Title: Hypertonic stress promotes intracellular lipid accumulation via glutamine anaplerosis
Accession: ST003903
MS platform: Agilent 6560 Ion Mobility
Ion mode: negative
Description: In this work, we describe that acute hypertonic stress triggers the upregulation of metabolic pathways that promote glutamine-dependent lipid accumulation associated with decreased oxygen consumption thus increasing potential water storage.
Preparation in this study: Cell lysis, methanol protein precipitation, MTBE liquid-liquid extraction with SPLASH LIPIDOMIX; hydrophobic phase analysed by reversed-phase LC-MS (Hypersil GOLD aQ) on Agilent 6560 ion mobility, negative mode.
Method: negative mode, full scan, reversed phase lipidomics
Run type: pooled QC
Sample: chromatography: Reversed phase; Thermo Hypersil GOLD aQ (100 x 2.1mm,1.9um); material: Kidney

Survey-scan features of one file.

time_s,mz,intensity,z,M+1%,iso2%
655,313.006,1.2e4,-,-,-
655,349.008,1.2e4,-,-,-
655,419.016,1.2e4,-,-,-
655,439.014,1.1e4,-,-,-
655,754.503,1.1e4,1,53,-
655,429.017,1.0e4,-,-,-
655,901.543,8.6e3,-,-,-
656,1173.759,1.4e4,1,81,-
656,515.021,1.2e4,-,-,-
656,337.005,1.2e4,-,-,-
656,399.012,1.2e4,-,-,-
656,329.005,1.1e4,-,-,-
656,461.018,1.0e4,-,-,-
656,521.493,8.2e3,-,-,-
656,243.005,8.1e3,-,-,-
657,259.001,1.7e4,-,-,-
657,280.999,1.4e4,-,-,-
657,455.016,1.4e4,-,-,-
657,643.034,1.2e4,-,-,-
657,296.998,1.1e4,-,-,-
657,687.038,1.0e4,-,-,-
657,489.018,9.8e3,-,-,-
657,303.003,9.4e3,-,-,-
657,337.027,8.8e3,-,-,-
658,650.404,1.8e4,1,40,-
658,204.991,1.5e4,-,-,-
658,680.414,1.5e4,-,-,-
658,301.005,1.4e4,-,-,-
658,505.019,1.3e4,-,-,-
658,473.015,1.2e4,-,-,-
658,393.011,1.1e4,-,-,-
658,737.042,9.7e3,-,-,-
658,681.036,9.6e3,-,-,-
658,846.584,9.2e3,-,-,-
658,679.533,8.4e3,-,-,-
658,871.053,8.4e3,-,-,-
658,935.059,7.9e3,-,-,-
659,369.007,1.4e4,-,-,-
659,403.012,1.1e4,-,-,-
659,677.035,1.1e4,-,-,-
659,753.044,1.0e4,-,-,-
659,409.013,8.8e3,-,-,-
659,810.515,8.8e3,-,-,-
659,813.049,8.8e3,-,-,-
660,483.019,1.4e4,-,-,-
660,287.000,1.4e4,-,-,-
660,487.020,1.3e4,-,-,-
660,363.009,1.2e4,-,-,-
660,495.021,1.2e4,-,-,-
660,499.020,1.2e4,-,-,-
660,467.017,1.2e4,-,-,-
660,449.015,1.1e4,-,-,-
660,509.023,1.1e4,-,-,-
660,633.033,1.1e4,-,-,-
660,353.008,1.1e4,-,-,-
660,549.023,1.1e4,-,-,-
660,231.004,1.1e4,-,-,-
660,639.035,1.1e4,-,-,-
660,693.037,1.1e4,-,-,-
660,503.020,1.1e4,-,-,-
660,244.986,9.8e3,-,-,-
660,779.046,9.6e3,-,-,-
660,170.988,7.8e3,-,-,-
661,465.018,1.4e4,-,-,-
661,242.988,1.3e4,-,-,-
661,519.023,1.2e4,-,-,-
661,501.021,1.2e4,-,-,-
661,331.003,1.2e4,-,-,-
661,529.024,1.2e4,-,-,-
661,551.026,1.2e4,-,-,-
661,513.022,1.1e4,-,-,-
661,427.016,1.1e4,-,-,-
661,655.034,1.0e4,-,-,-
661,651.034,1.0e4,-,-,-
661,637.033,1.0e4,-,-,-
661,667.036,9.5e3,-,-,-
661,903.056,8.3e3,-,-,-
662,254.996,1.1e4,-,-,-
662,555.025,1.0e4,-,-,-
662,263.003,1.0e4,-,-,-
662,679.036,1.0e4,-,-,-
662,689.038,9.8e3,-,-,-
662,795.047,9.1e3,-,-,-
662,292.998,8.7e3,-,-,-
663,176.998,1.3e4,-,-,-
663,601.030,1.1e4,-,-,-
663,817.049,9.0e3,-,-,-
663,925.058,8.5e3,-,-,-
664,579.028,1.3e4,-,-,-
664,683.037,1.0e4,-,-,-
665,158.976,1.1e4,-,-,-
665,887.054,8.8e3,-,-,-
667,512.396,2.6e4,-,-,-
667,609.546,2.5e4,1,46,-
667,511.398,1.6e4,-,-,-
668,593.514,2.3e4,1,43,-
668,538.394,2.2e4,-,-,-
668,621.545,2.1e4,1,52,81
668,864.596,2.1e4,1,61,-
668,681.583,1.6e4,-,-,-
668,495.441,1.6e4,-,-,-
668,692.463,1.5e4,1,69,-
668,481.427,1.5e4,-,-,-
668,461.237,1.4e4,-,-,-
668,791.655,1.3e4,-,-,-
668,1211.753,1.3e4,-,-,-
668,570.282,1.3e4,-,-,-
668,539.395,1.3e4,-,-,-
668,523.505,1.3e4,-,-,-
668,509.420,1.2e4,-,-,-
668,652.558,1.2e4,-,-,-
668,299.222,1.1e4,-,-,-
668,552.266,1.1e4,-,-,-
668,439.378,1.0e4,-,-,-
668,511.436,1.0e4,-,-,-
668,509.455,1.0e4,-,-,-
668,327.253,1.0e4,-,-,-
668,467.409,1.0e4,-,-,-
669,679.584,2.5e4,-,-,-
669,705.470,2.3e4,-,-,-
669,145.051,2.0e4,-,-,-
669,581.513,2.0e4,-,-,-
669,709.595,2.0e4,1,57,59
669,565.518,1.9e4,-,-,-
669,807.510,1.9e4,-,-,-
669,489.272,1.9e4,-,-,-
669,735.614,1.8e4,-,-,-
669,793.486,1.8e4,-,-,-
669,677.570,1.7e4,-,-,-
669,765.627,1.7e4,1,66,89
669,609.499,1.7e4,-,-,-
669,129.055,1.7e4,-,-,-
669,507.278,1.7e4,-,-,-
669,780.518,1.6e4,-,-,-
669,747.384,1.6e4,1,71,69
669,806.522,1.6e4,-,-,-
669,215.092,1.6e4,-,-,-
669,753.612,1.5e4,-,-,-
669,533.293,1.5e4,-,-,-
669,431.228,1.5e4,-,-,-
669,491.277,1.5e4,-,-,-
669,523.472,1.5e4,-,-,-
669,521.493,1.4e4,-,-,-
669,403.197,1.4e4,-,-,-
669,587.313,1.4e4,-,-,-
669,577.520,1.4e4,-,-,-
669,792.554,1.4e4,-,-,-
669,561.269,1.3e4,-,-,-
669,547.263,1.3e4,-,-,-
669,615.312,1.3e4,-,-,-
669,733.623,1.3e4,-,-,-
669,429.212,1.3e4,-,-,-
669,614.313,1.3e4,-,-,-
669,725.590,1.2e4,-,-,-
669,567.308,1.2e4,-,-,-
669,575.347,1.2e4,-,-,-
669,579.294,1.2e4,-,-,-
669,621.331,1.2e4,-,-,-
669,373.186,1.2e4,-,-,-
669,357.191,1.2e4,-,-,-
669,631.316,1.2e4,-,-,-
669,339.199,1.2e4,-,-,-
669,689.357,1.1e4,-,-,-
669,581.545,1.1e4,-,-,-
669,654.333,1.1e4,-,-,-
669,629.323,1.1e4,-,-,-
669,593.303,1.1e4,-,-,-
669,529.300,1.1e4,-,-,-
669,657.348,1.1e4,-,-,-
669,805.460,1.1e4,-,-,-
669,425.326,1.1e4,-,-,-
669,571.289,1.1e4,-,-,-
669,663.354,1.1e4,-,-,-
669,583.312,1.1e4,-,-,-
669,535.271,1.1e4,-,-,-
669,661.573,1.1e4,-,-,-
669,489.230,1.1e4,-,-,-
669,610.303,1.1e4,-,-,-
669,739.604,1.1e4,-,-,-
669,521.258,1.1e4,-,-,-
669,707.358,1.1e4,-,-,-
669,591.533,1.1e4,-,-,-
669,501.268,1.0e4,-,-,-
669,608.290,1.0e4,-,-,-
669,819.665,1.0e4,-,-,-
669,644.320,1.0e4,-,-,-
669,521.296,9.9e3,-,-,-
669,411.347,9.7e3,-,-,-
669,893.710,9.7e3,-,-,-
669,483.367,9.6e3,-,-,-
669,611.319,9.6e3,-,-,-
669,501.230,9.5e3,-,-,-
669,593.352,9.3e3,-,-,-
669,457.279,8.8e3,-,-,-
670,231.087,2.4e4,-,-,-
670,511.325,2.2e4,-,-,-
670,155.071,2.2e4,-,-,-
670,717.469,2.2e4,-,-,-
670,813.483,2.1e4,-,-,-
670,808.545,2.1e4,1,64,-
670,127.040,2.0e4,-,-,-
670,111.045,2.0e4,-,-,-
670,185.082,1.9e4,-,-,-
670,768.555,1.8e4,-,-,-
670,869.517,1.8e4,-,-,-
670,613.321,1.7e4,-,-,-
670,663.579,1.7e4,-,-,-
670,705.344,1.6e4,-,-,-
670,547.312,1.6e4,-,-,-
670,563.307,1.6e4,-,-,-
670,723.610,1.5e4,-,-,-
670,585.309,1.5e4,-,-,-
670,265.148,1.5e4,-,-,-
670,823.659,1.5e4,1,74,-
670,551.467,1.5e4,-,-,-
670,199.006,1.4e4,-,-,-
670,565.306,1.4e4,-,-,-
670,387.202,1.4e4,-,-,-
670,591.338,1.4e4,-,-,-
670,297.153,1.4e4,-,-,-
670,563.231,1.4e4,-,-,-
670,519.279,1.4e4,-,-,-
670,539.466,1.4e4,-,-,-
670,445.243,1.4e4,-,-,-
670,313.238,1.4e4,-,-,-
670,617.320,1.4e4,-,-,-
670,849.690,1.3e4,-,-,-
670,415.232,1.3e4,-,-,-
670,447.222,1.3e4,-,-,-
670,487.251,1.3e4,-,-,-
670,619.317,1.3e4,-,-,-
670,659.343,1.3e4,-,-,-
670,705.600,1.3e4,-,-,-
670,903.548,1.3e4,-,-,-
670,187.061,1.3e4,-,-,-
670,517.256,1.3e4,-,-,-
670,561.323,1.3e4,-,-,-
670,137.060,1.2e4,-,-,-
670,597.315,1.2e4,-,-,-
670,830.473,1.2e4,-,-,-
670,637.334,1.2e4,-,-,-
670,383.280,1.2e4,-,-,-
670,503.246,1.2e4,-,-,-
670,835.678,1.2e4,-,-,-
670,865.695,1.2e4,-,-,-
670,623.337,1.1e4,-,-,-
670,673.351,1.1e4,-,-,-
670,599.314,1.1e4,-,-,-
670,287.116,1.1e4,-,-,-
670,517.299,1.1e4,-,-,-
670,661.345,1.1e4,-,-,-
670,169.087,1.1e4,-,-,-
670,713.381,1.1e4,-,-,-
670,733.385,1.1e4,-,-,-
670,643.337,1.1e4,-,-,-
670,533.257,1.1e4,-,-,-
670,341.233,1.1e4,-,-,-
670,493.262,1.1e4,-,-,-
670,697.377,1.1e4,-,-,-
670,697.571,1.1e4,-,-,-
670,739.641,1.1e4,-,-,-
670,717.378,1.1e4,-,-,-
670,628.318,1.1e4,-,-,-
670,577.279,1.1e4,-,-,-
670,535.312,1.1e4,-,-,-
670,471.259,1.1e4,-,-,-
670,541.280,1.1e4,-,-,-
670,705.400,1.1e4,-,-,-
670,612.311,1.1e4,-,-,-
670,879.696,1.1e4,-,-,-
670,525.413,1.0e4,-,-,-
670,543.286,1.0e4,-,-,-
670,477.233,1.0e4,-,-,-
670,317.160,1.0e4,-,-,-
670,445.206,1.0e4,-,-,-
670,685.368,1.0e4,-,-,-
670,369.264,9.9e3,-,-,-
670,369.300,9.8e3,-,-,-
670,487.288,9.8e3,-,-,-
670,341.183,9.5e3,-,-,-
670,611.526,9.4e3,-,-,-
671,245.103,2.6e4,-,-,-
671,758.526,2.2e4,1,66,-
671,788.537,2.2e4,1,75,-
671,766.536,2.1e4,1,54,-
671,749.628,2.0e4,1,55,94
671,637.557,1.9e4,-,-,-
671,737.622,1.9e4,-,-,-
671,807.661,1.8e4,1,51,76
671,691.587,1.8e4,1,52,-
671,679.618,1.8e4,-,-,-
671,665.566,1.7e4,-,-,-
671,459.228,1.7e4,-,-,-
671,781.491,1.7e4,-,-,-
671,823.668,1.6e4,-,-,-
671,579.532,1.5e4,-,-,-
671,545.281,1.4e4,-,-,-
671,581.313,1.4e4,-,-,-
671,503.285,1.4e4,-,-,-
671,449.239,1.4e4,-,-,-
671,579.498,1.4e4,-,-,-
671,605.352,1.4e4,-,-,-
671,901.537,1.4e4,-,-,-
671,139.076,1.3e4,-,-,-
671,851.690,1.3e4,-,-,-
671,777.661,1.3e4,-,-,-
671,475.255,1.3e4,-,-,-
671,143.071,1.3e4,-,-,-
671,665.353,1.3e4,-,-,-
671,723.643,1.3e4,-,-,-
671,569.303,1.3e4,-,-,-
671,589.301,1.2e4,-,-,-
671,609.333,1.2e4,-,-,-
671,523.273,1.2e4,-,-,-
671,645.325,1.2e4,-,-,-
671,591.291,1.2e4,-,-,-
671,525.279,1.2e4,-,-,-
671,527.270,1.2e4,-,-,-
671,881.693,1.2e4,-,-,-
671,511.262,1.2e4,-,-,-
671,271.191,1.2e4,-,-,-
671,345.155,1.2e4,-,-,-
671,789.420,1.2e4,-,-,-
671,453.395,1.2e4,-,-,-
671,828.576,1.2e4,-,-,-
671,259.118,1.2e4,-,-,-
671,285.207,1.2e4,-,-,-
671,473.239,1.1e4,-,-,-
671,863.693,1.1e4,-,-,-
671,477.269,1.1e4,-,-,-
671,681.368,1.1e4,-,-,-
671,315.144,1.1e4,-,-,-
671,641.346,1.1e4,-,-,-
671,327.217,1.1e4,-,-,-
671,563.502,1.1e4,-,-,-
671,729.387,1.1e4,-,-,-
671,467.372,1.1e4,-,-,-
671,299.149,1.1e4,-,-,-
671,273.098,1.1e4,-,-,-
671,852.572,1.1e4,-,-,-
671,701.369,1.1e4,-,-,-
671,567.498,1.1e4,-,-,-
671,355.285,1.1e4,-,-,-
671,671.355,1.0e4,-,-,-
671,783.635,1.0e4,-,-,-
671,627.329,1.0e4,-,-,-
671,589.355,1.0e4,-,-,-
671,909.717,1.0e4,-,-,-
671,417.211,1.0e4,-,-,-
671,459.255,1.0e4,-,-,-
671,840.653,9.6e3,-,-,-
671,429.247,9.5e3,-,-,-
671,737.389,9.3e3,-,-,-
672,144.992,2.3e4,-,-,-
672,651.556,2.3e4,-,-,-
672,719.618,2.0e4,1,59,-
672,707.605,1.8e4,-,-,-
672,841.518,1.8e4,1,64,-
672,793.656,1.8e4,1,63,-
672,871.548,1.7e4,-,-,-
672,653.562,1.7e4,-,-,-
672,605.550,1.6e4,-,-,-
672,665.605,1.5e4,-,-,-
672,735.645,1.5e4,-,-,-
672,677.603,1.4e4,-,-,-
672,273.134,1.4e4,-,-,-
672,553.483,1.4e4,-,-,-
672,475.288,1.3e4,-,-,-
672,633.323,1.3e4,-,-,-
672,805.652,1.3e4,-,-,-
672,837.675,1.2e4,-,-,-
672,575.290,1.2e4,-,-,-
672,577.321,1.2e4,-,-,-
672,567.460,1.2e4,-,-,-
672,721.369,1.2e4,-,-,-
672,763.635,1.1e4,-,-,-
672,568.264,1.1e4,-,-,-
672,433.243,1.0e4,-,-,-
672,667.586,9.8e3,-,-,-
672,535.507,9.6e3,-,-,-
673,721.625,2.5e4,1,52,-
673,139.007,2.4e4,-,-,-
673,474.286,2.3e4,-,-,-
673,649.577,1.8e4,-,-,-
673,918.547,1.5e4,-,-,-
675,734.479,1.6e4,-,-,-
676,129.019,1.4e4,-,-,-
676,881.056,8.6e3,-,-,-
677,775.047,9.0e3,-,-,-
677,755.041,8.8e3,-,-,-
678,664.419,1.1e4,-,-,-
678,333.008,1.0e4,-,-,-
678,737.044,9.3e3,-,-,-
678,649.034,9.2e3,-,-,-
679,747.045,9.4e3,-,-,-
679,505.022,9.4e3,-,-,-
679,721.043,9.2e3,-,-,-
680,685.529,1.5e4,1,57,-
680,304.998,1.0e4,-,-,-
680,254.988,9.8e3,-,-,-
